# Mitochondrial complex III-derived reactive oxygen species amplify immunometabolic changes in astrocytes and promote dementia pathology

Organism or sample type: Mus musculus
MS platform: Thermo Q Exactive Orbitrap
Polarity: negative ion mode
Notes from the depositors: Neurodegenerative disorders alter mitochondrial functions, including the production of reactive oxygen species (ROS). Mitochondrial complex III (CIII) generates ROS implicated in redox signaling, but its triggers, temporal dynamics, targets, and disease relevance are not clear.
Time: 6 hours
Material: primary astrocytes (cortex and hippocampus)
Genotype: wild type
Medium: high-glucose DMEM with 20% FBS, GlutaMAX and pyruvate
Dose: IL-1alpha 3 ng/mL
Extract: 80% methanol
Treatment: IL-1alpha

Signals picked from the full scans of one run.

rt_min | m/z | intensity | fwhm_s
11.72 | 231.955 | 2.7e5 | 13
11.72 | 154.012 | 1.7e5 | 13
11.72 | 143.976 | 1.6e5 | 13
11.72 | 210.910 | 1.5e5 | 12
11.72 | 309.018 | 1.3e5 | 11
11.72 | 131.991 | 1.1e5 | 11
11.72 | 115.920 | 8.8e4 | 12
11.72 | 127.040 | 8.0e4 | 93
11.72 | 265.067 | 7.3e4 | 10
11.72 | 116.007 | 6.9e4 | 15
11.72 | 315.095 | 6.8e4 | 11
11.72 | 303.023 | 6.7e4 | 10
11.72 | 100.933 | 6.6e4 | 19
11.72 | 442.056 | 6.1e4 | 7
11.72 | 265.992 | 5.7e4 | 10
11.72 | 421.011 | 5.5e4 | 10
11.72 | 442.069 | 4.1e4 | 7
11.72 | 137.003 | 3.1e4 | 16
11.72 | 128.018 | 2.8e4 | 10
11.74 | 266.939 | 2.3e5 | 13
11.74 | 305.995 | 1.7e5 | 17
11.74 | 214.033 | 1.1e5 | 13
11.74 | 230.007 | 9.3e4 | 13
11.74 | 383.972 | 7.6e4 | 13
11.74 | 217.008 | 4.7e4 | 16
11.76 | 428.056 | 1.6e5 | 11
11.76 | 272.883 | 1.5e5 | 19
11.76 | 189.976 | 1.1e5 | 16
11.76 | 96.009 | 1.0e5 | 28
11.76 | 309.031 | 7.5e4 | 10
11.76 | 213.017 | 5.4e4 | 15
11.76 | 407.010 | 4.1e4 | 9
11.76 | 269.089 | 3.3e4 | 22
11.76 | 132.008 | 3.1e4 | 9
11.78 | 300.048 | 3.5e5 | 21
11.78 | 214.020 | 3.1e5 | 15
11.78 | 175.047 | 2.5e5 | 15
11.78 | 189.989 | 2.1e5 | 17
11.78 | 195.906 | 1.7e5 | 39
11.78 | 248.077 | 1.2e5 | 15
11.78 | 157.050 | 1.2e5 | 46
11.78 | 390.070 | 5.0e4 | 13
11.78 | 191.973 | 4.7e4 | 13
11.78 | 216.018 | 4.5e4 | 15
11.78 | 251.976 | 4.2e4 | 13
11.78 | 141.067 | 3.4e4 | 11
11.78 | 208.028 | 2.7e4 | 7
11.78 | 369.026 | 2.7e4 | 7
11.80 | 185.056 | 1.8e5 | 18
11.80 | 243.062 | 1.5e5 | 12
11.80 | 179.014 | 1.3e5 | 64
11.80 | 580.121 | 1.3e5 | 11
11.80 | 317.059 | 1.2e5 | 11
11.80 | 246.062 | 7.9e4 | 17
11.80 | 547.082 | 6.4e4 | 7
11.80 | 296.023 | 6.0e4 | 12
11.80 | 211.970 | 5.8e4 | 10
11.80 | 469.131 | 5.6e4 | 9
11.80 | 236.015 | 5.4e4 | 13
11.80 | 161.035 | 4.9e4 | 79
11.80 | 392.996 | 4.8e4 | 9
11.80 | 168.944 | 3.9e4 | 9
11.80 | 116.043 | 3.4e4 | 15
11.82 | 255.233 | 1.9e5 | 83
11.82 | 330.996 | 1.1e5 | 9
11.82 | 355.041 | 1.0e5 | 10
11.82 | 372.963 | 7.5e4 | 11
11.82 | 317.047 | 5.0e4 | 9
11.82 | 182.046 | 4.7e4 | 31
11.82 | 428.043 | 4.6e4 | 7
11.82 | 355.028 | 4.6e4 | 9
11.82 | 192.988 | 4.0e4 | 12
11.82 | 155.035 | 3.8e4 | 16
11.82 | 284.030 | 3.7e4 | 21
11.82 | 281.999 | 3.5e4 | 9
11.82 | 378.026 | 3.5e4 | 7
11.84 | 343.991 | 2.8e5 | 17
11.84 | 342.995 | 9.2e4 | 13
11.84 | 136.991 | 7.3e4 | 75
11.84 | 458.067 | 5.2e4 | 5
11.84 | 447.002 | 4.7e4 | 9
11.84 | 168.030 | 4.7e4 | 38
11.84 | 406.901 | 4.6e4 | 6
11.84 | 142.026 | 4.4e4 | 39
11.84 | 225.049 | 3.9e4 | 9
11.86 | 291.048 | 3.0e5 | 16
11.86 | 265.018 | 2.4e5 | 12
11.86 | 132.041 | 1.7e5 | 16
11.86 | 260.980 | 1.2e5 | 20
11.86 | 170.833 | 1.2e5 | 12
11.86 | 295.030 | 9.1e4 | 11
11.86 | 184.022 | 7.4e4 | 12
11.86 | 219.999 | 6.9e4 | 7
11.86 | 203.029 | 6.6e4 | 43
11.86 | 244.031 | 6.1e4 | 7
11.86 | 177.982 | 4.6e4 | 22
11.86 | 326.025 | 3.5e4 | 10
11.88 | 210.931 | 2.1e5 | 16
11.88 | 204.051 | 1.7e5 | 12
11.88 | 382.100 | 1.4e5 | 11
11.88 | 179.064 | 1.3e5 | 13
11.88 | 321.067 | 1.1e5 | 17
11.88 | 156.001 | 9.2e4 | 52
11.88 | 117.929 | 9.0e4 | 18
11.88 | 172.830 | 7.5e4 | 12
11.88 | 436.038 | 6.1e4 | 11
11.88 | 196.903 | 6.0e4 | 23
11.88 | 467.032 | 4.5e4 | 7
11.88 | 222.070 | 4.4e4 | 18
11.88 | 223.019 | 4.2e4 | 15
11.88 | 80.917 | 3.9e4 | 15
11.90 | 242.051 | 2.8e5 | 17
11.90 | 125.024 | 2.1e5 | 87
11.90 | 175.061 | 1.6e5 | 12
11.90 | 293.010 | 9.6e4 | 10
11.90 | 154.087 | 8.1e4 | 52
11.90 | 257.176 | 7.3e4 | 83
11.90 | 168.836 | 6.5e4 | 12
11.90 | 274.141 | 6.1e4 | 13
11.90 | 469.077 | 5.0e4 | 9
11.90 | 102.028 | 4.6e4 | 50
11.90 | 347.060 | 4.4e4 | 6
11.90 | 323.078 | 4.1e4 | 10
11.90 | 245.033 | 4.0e4 | 11
11.90 | 356.035 | 3.9e4 | 11
11.90 | 304.060 | 3.7e4 | 13
11.90 | 295.018 | 3.4e4 | 9
11.92 | 304.044 | 2.8e5 | 15
11.92 | 259.970 | 9.8e4 | 10
11.92 | 199.967 | 8.8e4 | 11
11.92 | 217.019 | 8.1e4 | 11
11.92 | 325.041 | 7.4e4 | 9
11.92 | 257.979 | 5.5e4 | 7
11.92 | 82.041 | 5.3e4 | 40
11.92 | 72.009 | 5.1e4 | 41
11.92 | 103.004 | 3.8e4 | 18
11.92 | 363.021 | 3.3e4 | 6
11.94 | 200.056 | 3.6e5 | 12
11.94 | 308.098 | 3.4e5 | 15
11.94 | 281.030 | 3.1e5 | 9
11.94 | 194.046 | 2.7e5 | 15
11.94 | 445.051 | 1.8e5 | 15
11.94 | 176.056 | 1.5e5 | 17
11.94 | 258.982 | 1.4e5 | 17
11.94 | 365.001 | 1.1e5 | 9
11.94 | 445.082 | 7.6e4 | 13
11.94 | 290.964 | 7.6e4 | 9
11.94 | 217.021 | 6.5e4 | 9
11.94 | 230.962 | 6.3e4 | 6
11.94 | 145.014 | 6.0e4 | 45
11.94 | 313.018 | 5.1e4 | 9
11.94 | 304.005 | 5.1e4 | 7
11.94 | 375.080 | 4.5e4 | 9
11.94 | 150.056 | 4.5e4 | 49
11.94 | 394.015 | 4.4e4 | 7
11.94 | 256.236 | 4.1e4 | 16
11.96 | 312.025 | 3.4e5 | 9
11.96 | 197.970 | 2.8e5 | 12
11.96 | 222.015 | 2.7e5 | 12
11.96 | 175.025 | 2.5e5 | 12
11.96 | 253.009 | 2.4e5 | 10
11.96 | 334.007 | 2.2e5 | 9
11.96 | 221.024 | 1.9e5 | 74
11.96 | 303.012 | 1.5e5 | 10
11.96 | 237.988 | 1.5e5 | 13
11.96 | 116.972 | 1.4e5 | 22
11.96 | 282.023 | 1.2e5 | 13
11.96 | 252.996 | 1.1e5 | 11
11.96 | 192.911 | 7.4e4 | 40
11.96 | 239.061 | 7.3e4 | 12
11.96 | 157.014 | 6.8e4 | 15
11.96 | 475.026 | 6.5e4 | 6
11.96 | 124.051 | 6.4e4 | 93
11.96 | 304.017 | 5.5e4 | 10
11.96 | 209.934 | 5.1e4 | 15
11.96 | 142.015 | 4.8e4 | 33
11.96 | 214.950 | 4.4e4 | 10
11.96 | 169.098 | 3.5e4 | 11
11.96 | 182.013 | 3.4e4 | 10
11.98 | 478.089 | 2.0e5 | 12
11.98 | 266.088 | 1.9e5 | 15
11.98 | 277.033 | 1.7e5 | 16
11.98 | 228.965 | 1.4e5 | 10
11.98 | 139.017 | 1.0e5 | 95
11.98 | 344.971 | 8.3e4 | 11
11.98 | 276.039 | 7.1e4 | 20
11.98 | 230.973 | 7.0e4 | 11
11.98 | 242.985 | 6.5e4 | 50
11.98 | 438.101 | 6.4e4 | 9
11.98 | 438.984 | 5.3e4 | 11
11.98 | 331.072 | 4.6e4 | 17
11.98 | 180.030 | 3.6e4 | 21
11.98 | 285.026 | 3.5e4 | 17
12.01 | 265.083 | 1.7e5 | 11
12.01 | 268.983 | 1.7e5 | 15
12.01 | 162.023 | 1.5e5 | 12
12.01 | 360.010 | 1.5e5 | 15
12.01 | 282.033 | 1.4e5 | 22
12.01 | 240.063 | 1.1e5 | 10
12.01 | 359.055 | 1.1e5 | 11
12.01 | 157.087 | 1.1e5 | 85
12.01 | 260.088 | 1.1e5 | 18
12.01 | 112.004 | 1.1e5 | 99
12.01 | 270.101 | 1.0e5 | 44
12.01 | 217.989 | 1.0e5 | 13
12.01 | 152.035 | 8.4e4 | 87
12.01 | 87.045 | 4.7e4 | 23
12.01 | 189.040 | 3.6e4 | 17
12.01 | 199.007 | 3.1e4 | 17
12.03 | 212.962 | 3.6e5 | 13
12.03 | 270.931 | 2.9e5 | 15
12.03 | 156.030 | 2.0e5 | 24
12.03 | 171.041 | 1.7e5 | 13
12.03 | 193.035 | 1.3e5 | 13
12.03 | 143.108 | 1.0e5 | 83
12.03 | 405.091 | 9.7e4 | 9
12.03 | 189.052 | 8.1e4 | 11
12.03 | 154.014 | 7.9e4 | 49
12.03 | 187.010 | 7.9e4 | 43
12.03 | 318.059 | 6.4e4 | 11
12.03 | 375.015 | 5.9e4 | 10
12.03 | 249.983 | 4.7e4 | 7
12.03 | 342.040 | 3.4e4 | 6
12.03 | 113.061 | 3.2e4 | 21
12.05 | 412.074 | 1.6e5 | 11
12.05 | 154.928 | 1.0e5 | 20
12.05 | 404.023 | 8.5e4 | 7
12.05 | 393.073 | 7.4e4 | 9
12.05 | 248.023 | 4.6e4 | 16
12.05 | 373.016 | 4.4e4 | 11
12.05 | 228.028 | 4.0e4 | 9
12.05 | 217.003 | 3.8e4 | 30
12.05 | 338.109 | 3.8e4 | 7
12.07 | 382.042 | 3.5e5 | 9
12.07 | 346.054 | 2.4e5 | 9
12.07 | 373.029 | 1.3e5 | 11
12.07 | 261.038 | 1.1e5 | 11
12.07 | 175.038 | 9.4e4 | 11
12.07 | 80.975 | 8.7e4 | 11
12.07 | 250.973 | 7.1e4 | 10
12.07 | 210.016 | 6.2e4 | 9
12.07 | 402.986 | 5.3e4 | 10
12.07 | 252.988 | 4.9e4 | 6
12.07 | 403.059 | 4.4e4 | 18
12.07 | 204.026 | 4.2e4 | 17
12.07 | 267.975 | 3.6e4 | 10
12.09 | 253.050 | 2.6e5 | 11
12.09 | 174.034 | 1.8e5 | 10
12.09 | 351.047 | 1.7e5 | 11
12.09 | 158.952 | 1.1e5 | 11
12.09 | 267.988 | 9.4e4 | 12
12.09 | 310.071 | 9.1e4 | 11
12.09 | 174.031 | 7.4e4 | 11
12.09 | 313.044 | 6.0e4 | 9
12.09 | 236.929 | 5.0e4 | 6
12.09 | 584.066 | 3.8e4 | 7
12.09 | 137.003 | 3.6e4 | 17
12.09 | 432.095 | 3.4e4 | 7
12.09 | 128.040 | 3.1e4 | 7
12.09 | 116.983 | 3.1e4 | 18
12.11 | 632.099 | 3.1e5 | 7
12.11 | 443.046 | 2.9e5 | 10
12.11 | 292.019 | 2.4e5 | 12
12.11 | 288.006 | 2.0e5 | 9
12.11 | 508.012 | 1.5e5 | 15
12.11 | 291.083 | 1.4e5 | 6
12.11 | 654.082 | 1.2e5 | 7
12.11 | 211.025 | 1.1e5 | 10
12.11 | 219.978 | 1.1e5 | 12
12.11 | 517.112 | 1.0e5 | 10
12.11 | 519.040 | 8.9e4 | 9
12.11 | 562.083 | 7.8e4 | 9
12.11 | 374.022 | 7.7e4 | 12
12.11 | 127.003 | 6.9e4 | 33
12.11 | 309.954 | 6.0e4 | 7
12.11 | 843.135 | 5.8e4 | 7
12.11 | 314.013 | 4.7e4 | 12
12.11 | 885.547 | 4.2e4 | 20
12.11 | 163.040 | 4.0e4 | 14
12.11 | 156.925 | 4.0e4 | 6
12.11 | 311.977 | 3.6e4 | 6
12.13 | 120.981 | 3.1e5 | 11
12.13 | 289.995 | 1.3e5 | 10
12.13 | 637.057 | 8.2e4 | 11
12.13 | 443.033 | 7.7e4 | 11
12.13 | 865.114 | 6.7e4 | 7
12.13 | 323.028 | 6.4e4 | 14
12.13 | 227.015 | 5.0e4 | 44
12.13 | 274.008 | 4.5e4 | 10
12.13 | 144.012 | 4.0e4 | 7
12.13 | 139.007 | 3.5e4 | 15
12.13 | 659.039 | 3.0e4 | 9
12.15 | 269.941 | 9.0e4 | 17
12.15 | 243.027 | 8.2e4 | 12
12.15 | 216.051 | 2.6e4 | 13
12.17 | 184.001 | 5.6e4 | 11
12.17 | 419.053 | 5.0e4 | 11
12.17 | 824.176 | 4.6e4 | 7
12.17 | 135.895 | 4.2e4 | 39
12.17 | 293.020 | 3.2e4 | 7
12.17 | 121.040 | 2.8e4 | 9
12.17 | 119.054 | 2.7e4 | 11
12.19 | 99.006 | 1.8e5 | 46
12.19 | 839.091 | 1.5e5 | 9
12.19 | 331.043 | 8.2e4 | 6
12.19 | 236.992 | 8.0e4 | 42
12.19 | 335.157 | 5.3e4 | 12
12.19 | 400.970 | 4.0e4 | 6
12.19 | 204.070 | 3.5e4 | 6
12.21 | 324.945 | 3.3e5 | 6
12.21 | 228.957 | 1.7e5 | 7
12.21 | 817.110 | 1.5e5 | 9
12.21 | 380.026 | 1.4e5 | 9
12.21 | 344.038 | 1.4e5 | 10
12.21 | 476.074 | 1.1e5 | 6
12.21 | 257.033 | 1.1e5 | 12
12.21 | 688.065 | 8.3e4 | 7
12.21 | 322.043 | 6.5e4 | 9
12.21 | 332.039 | 5.3e4 | 6
12.21 | 121.041 | 4.2e4 | 5
12.21 | 431.070 | 4.1e4 | 6
12.21 | 261.109 | 3.7e4 | 6
12.21 | 165.067 | 3.4e4 | 15
12.23 | 341.004 | 2.8e5 | 11
12.23 | 398.955 | 2.5e5 | 5
12.23 | 183.041 | 9.8e4 | 10
12.23 | 684.050 | 9.1e4 | 7
12.23 | 342.955 | 7.4e4 | 6
12.23 | 460.086 | 7.4e4 | 7
12.23 | 344.023 | 6.3e4 | 20
12.23 | 169.062 | 6.0e4 | 47
12.23 | 201.051 | 5.7e4 | 9
12.23 | 861.070 | 4.4e4 | 5
12.23 | 195.041 | 4.1e4 | 14
12.23 | 402.922 | 4.0e4 | 5
12.23 | 248.957 | 3.8e4 | 6
12.23 | 155.035 | 3.5e4 | 12
12.23 | 213.052 | 2.5e4 | 7
12.25 | 265.974 | 2.2e5 | 6
12.25 | 497.101 | 2.2e5 | 12
12.25 | 726.033 | 1.5e5 | 5
12.25 | 329.028 | 1.2e5 | 5
12.25 | 329.987 | 1.1e5 | 16
12.25 | 151.521 | 9.5e4 | 7
12.25 | 307.151 | 6.8e4 | 10
12.25 | 252.924 | 5.3e4 | 15
12.25 | 256.236 | 3.9e4 | 17
12.25 | 430.021 | 3.6e4 | 6
12.27 | 399.009 | 2.3e5 | 4
12.27 | 239.034 | 6.7e4 | 9
12.27 | 347.039 | 5.7e4 | 6
12.27 | 212.075 | 2.5e4 | 7
12.29 | 197.894 | 3.5e5 | 8
12.29 | 268.983 | 3.4e5 | 7
12.29 | 193.953 | 3.2e5 | 6
12.29 | 178.884 | 2.2e5 | 5
12.29 | 388.065 | 2.0e5 | 4
12.29 | 87.020 | 1.8e5 | 85
12.29 | 224.023 | 1.6e5 | 5
12.29 | 257.007 | 1.3e5 | 5
12.29 | 358.000 | 1.1e5 | 5
12.29 | 127.004 | 6.4e4 | 10
12.29 | 135.031 | 5.1e4 | 18
12.29 | 135.020 | 4.1e4 | 18
12.29 | 192.014 | 4.1e4 | 7
12.29 | 101.035 | 3.1e4 | 10
12.31 | 241.059 | 2.5e5 | 10
12.31 | 523.998 | 1.5e5 | 8
12.31 | 137.940 | 1.3e5 | 6
12.31 | 240.978 | 1.2e5 | 4
12.31 | 387.117 | 8.1e4 | 9
12.31 | 227.201 | 6.8e4 | 6
12.33 | 236.902 | 2.5e5 | 12
12.33 | 262.093 | 1.4e5 | 16
12.33 | 184.061 | 1.2e5 | 31
12.33 | 115.015 | 1.2e5 | 106
12.35 | 79.966 | 2.6e5 | 6
12.35 | 99.009 | 2.0e5 | 55
12.35 | 277.033 | 1.8e5 | 20
12.37 | 202.072 | 2.8e5 | 19
12.37 | 214.996 | 2.6e5 | 6
12.37 | 514.824 | 2.5e5 | 12
12.37 | 194.980 | 2.2e5 | 8
12.37 | 80.963 | 2.2e5 | 16
12.37 | 413.870 | 2.0e5 | 16
12.37 | 194.985 | 2.0e5 | 6
12.37 | 339.036 | 8.0e4 | 7
12.39 | 178.960 | 2.9e5 | 33
12.39 | 414.867 | 2.2e5 | 24
12.39 | 166.015 | 8.9e4 | 7
12.41 | 73.232 | 3.3e5 | 16
12.41 | 880.783 | 2.5e5 | 6
12.41 | 264.952 | 1.9e5 | 14
12.41 | 96.955 | 1.5e5 | 7
12.43 | 96.961 | 2.8e5 | 13
12.43 | 146.028 | 1.7e5 | 23
12.43 | 791.319 | 1.6e5 | 7
12.43 | 77.884 | 7.9e4 | 17
12.45 | 198.917 | 3.0e5 | 25
12.45 | 96.980 | 2.7e5 | 10
